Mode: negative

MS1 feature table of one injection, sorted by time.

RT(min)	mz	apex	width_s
16.41	706.517	3.1e1	6
16.41	782.427	2.9e1	7
16.41	887.487	2.3e1	4
16.41	765.602	1.3e1	3
16.41	717.597	1.3e1	4
16.42	847.433	4.7e1	4
16.42	783.438	4.1e1	3
16.42	184.871	3.4e1	17
16.42	909.532	2.5e1	4
16.42	1117.859	1.8e1	4
16.42	1149.869	1.8e1	3
16.42	454.355	1.5e1	4
16.43	686.516	5.8e1	10
16.43	437.342	5.8e1	3
16.43	713.190	3.3e1	5
16.43	1090.817	1.8e1	5
16.43	145.931	1.4e1	7
16.44	1106.871	5.9e1	13
16.44	669.524	5.5e1	2
16.44	842.459	3.2e1	5
16.44	917.689	2.0e1	4
16.44	861.658	1.5e1	5
16.44	700.521	1.4e1	3
16.44	929.716	1.3e1	4
16.45	1148.876	2.5e1	6
16.45	102.939	2.3e1	17
16.45	263.173	1.8e1	6
16.45	712.517	1.8e1	5
16.46	951.792	6.7e1	27
16.46	496.317	5.0e1	3
16.46	981.786	3.3e1	6
16.46	806.616	3.2e1	7
16.46	670.506	2.4e1	5
16.46	715.501	2.2e1	7
16.46	1295.964	1.7e1	6
16.46	1198.905	1.7e1	2
16.46	325.193	1.7e1	4
16.46	1115.860	1.4e1	7
16.46	927.278	1.1e1	5
16.47	1122.871	3.9e1	6
16.47	134.900	3.2e1	6
16.47	1103.836	2.6e1	5
16.47	1063.802	2.1e1	4
16.47	873.692	1.3e1	4
16.48	805.631	6.5e1	9
16.48	1173.816	1.9e1	4
16.48	136.898	1.7e1	7
16.48	202.866	1.7e1	3
16.49	741.343	2.2e1	4
16.49	759.637	1.8e1	5
16.50	1106.885	5.9e1	3
16.50	998.815	3.4e1	7
16.50	656.515	2.1e1	4
16.50	1441.033	1.9e1	3
16.50	994.799	1.3e1	3
16.51	1049.809	2.8e1	4
16.51	691.546	1.8e1	3
16.51	739.450	1.7e1	3
16.52	1136.869	4.1e1	3
16.52	742.366	1.8e1	6
16.52	714.210	9.4e0	4
16.52	409.283	2.3e1	4
16.52	681.502	1.8e1	3
16.53	467.345	2.6e1	4
16.54	641.455	3.8e1	6
16.54	832.633	2.7e1	5
16.55	437.348	4.5e1	8
16.55	466.344	2.8e1	4
16.55	847.636	2.4e1	4
16.55	325.197	2.3e1	5
16.55	1093.821	2.2e1	5
16.55	807.640	2.0e1	7
16.55	1155.861	2.0e1	7
16.56	740.354	5.5e1	5
16.56	485.296	3.7e1	2
16.56	466.350	3.0e1	5
16.56	1011.809	2.1e1	4
16.56	760.643	1.5e1	6
16.57	523.345	3.7e1	5
16.57	1149.848	3.2e1	6
16.57	1168.867	2.4e1	5
16.57	667.524	1.7e1	8
16.57	1152.888	1.5e1	6
16.57	125.936	3.1e1	4
16.57	1049.787	2.8e1	5
16.57	699.511	2.5e1	3
16.57	1065.797	2.3e1	4
16.57	1225.875	2.0e1	6
16.57	1175.814	2.0e1	5
16.57	715.486	2.0e1	6
16.57	123.909	1.2e1	9
16.58	656.518	2.4e1	4
16.58	575.792	1.9e1	3
16.59	201.866	2.6e1	9
16.60	925.653	3.2e1	3
16.60	925.250	3.0e1	6
16.60	1090.825	2.9e1	7
16.60	1013.791	2.8e1	4
16.60	1101.850	2.8e1	3
16.60	681.508	2.7e1	4
